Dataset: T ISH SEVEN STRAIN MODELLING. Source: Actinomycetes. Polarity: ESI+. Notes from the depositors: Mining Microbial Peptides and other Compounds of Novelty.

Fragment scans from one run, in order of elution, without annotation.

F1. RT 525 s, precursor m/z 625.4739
> 393.967 5
> 477.975 8
> 539.995 16
> 540.985 5
> 558.013 5
> 622.017 100
> 623.018 38

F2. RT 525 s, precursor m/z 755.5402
> 143.104 45
> 177.112 46
> 191.116 33
> 214.112 35
> 283.260 97
> 291.199 42
> 309.274 100
> 310.286 44
> 311.281 53
> 351.279 38
> 359.040 49
> 365.336 70
> 473.282 44
> 751.525 53
> 752.525 51
> 753.464 89
> 753.512 51
> 753.554 77

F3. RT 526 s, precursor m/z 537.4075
> 109.099 1
> 156.112 1
> 222.995 1
> 237.204 1
> 255.162 1
> 281.289 3
> 282.278 10
> 283.284 3
> 289.799 1
> 299.315 2
> 307.190 1
> 335.253 1
> 366.332 1
> 381.791 1
> 419.219 1
> 426.787 2
> 493.288 1
> 537.411 100

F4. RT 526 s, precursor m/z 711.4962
> 96.090 35
> 134.089 28
> 143.107 34
> 170.145 26
> 213.050 28
> 271.172 34
> 283.259 34
> 309.262 70
> 309.280 72
> 310.276 85
> 311.281 46
> 322.252 30
> 339.315 50
> 365.338 82
> 403.220 30
> 429.241 28
> 617.344 32
> 709.502 100

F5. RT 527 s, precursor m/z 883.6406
> 199.134 5
> 277.216 3
> 283.265 14
> 287.144 4
> 307.257 4
> 309.275 8
> 311.292 6
> 323.259 10
> 324.263 3
> 337.234 8
> 339.328 4
> 426.251 3
> 503.975 3
> 587.434 3
> 879.595 5
> 880.602 5
> 881.639 9
> 883.642 100

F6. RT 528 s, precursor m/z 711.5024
> 125.056 4
> 131.065 4
> 148.116 4
> 171.059 4
> 179.145 4
> 189.165 4
> 205.158 4
> 309.275 11
> 310.285 5
> 311.295 8
> 323.260 6
> 366.329 4
> 409.175 4
> 471.265 4
> 709.453 10
> 709.510 21
> 709.593 4
> 711.492 100

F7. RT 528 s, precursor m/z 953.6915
> 207.223 4
> 259.108 3
> 299.135 3
> 309.277 30
> 310.284 9
> 311.272 10
> 321.246 7
> 323.224 4
> 323.261 18
> 324.268 10
> 459.248 3
> 567.278 3
> 701.500 4
> 949.669 5
> 951.587 3
> 951.641 5
> 951.707 5
> 953.696 100

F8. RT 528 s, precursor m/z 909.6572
> 197.147 2
> 199.175 1
> 223.088 2
> 240.171 2
> 283.263 2
> 309.277 18
> 310.283 4
> 311.275 2
> 312.294 2
> 323.256 13
> 324.265 4
> 325.259 2
> 656.444 3
> 905.624 7
> 906.622 8
> 907.603 3
> 907.644 4
> 909.657 100

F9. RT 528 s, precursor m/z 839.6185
> 190.902 4
> 199.134 8
> 268.125 4
> 275.026 4
> 283.268 15
> 284.274 4
> 309.273 5
> 310.283 4
> 321.241 4
> 323.251 6
> 339.235 5
> 547.650 3
> 549.417 3
> 608.398 3
> 835.584 4
> 837.576 11
> 837.622 10
> 839.619 100

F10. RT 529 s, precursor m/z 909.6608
> 257.163 1
> 279.234 1
> 287.146 1
> 308.265 1
> 309.275 13
> 310.274 4
> 323.254 10
> 324.264 2
> 327.191 1
> 375.192 1
> 447.213 1
> 485.316 1
> 627.424 1
> 905.521 1
> 905.627 3
> 906.628 3
> 907.609 3
> 909.649 100

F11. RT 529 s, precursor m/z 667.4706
> 109.100 1
> 111.078 2
> 121.021 1
> 123.112 1
> 136.121 1
> 227.126 2
> 283.263 2
> 285.804 1
> 309.278 3
> 365.332 1
> 385.201 4
> 409.248 2
> 526.276 1
> 530.316 1
> 622.014 3
> 665.462 9
> 665.543 1
> 667.471 100

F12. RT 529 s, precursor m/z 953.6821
> 224.129 30
> 231.108 27
> 231.120 33
> 236.213 27
> 269.176 31
> 283.258 46
> 284.262 58
> 309.280 66
> 310.271 58
> 323.238 100
> 335.063 31
> 350.231 29
> 437.174 27
> 496.176 30
> 632.572 27
> 789.592 29
> 951.599 34
> 951.690 100
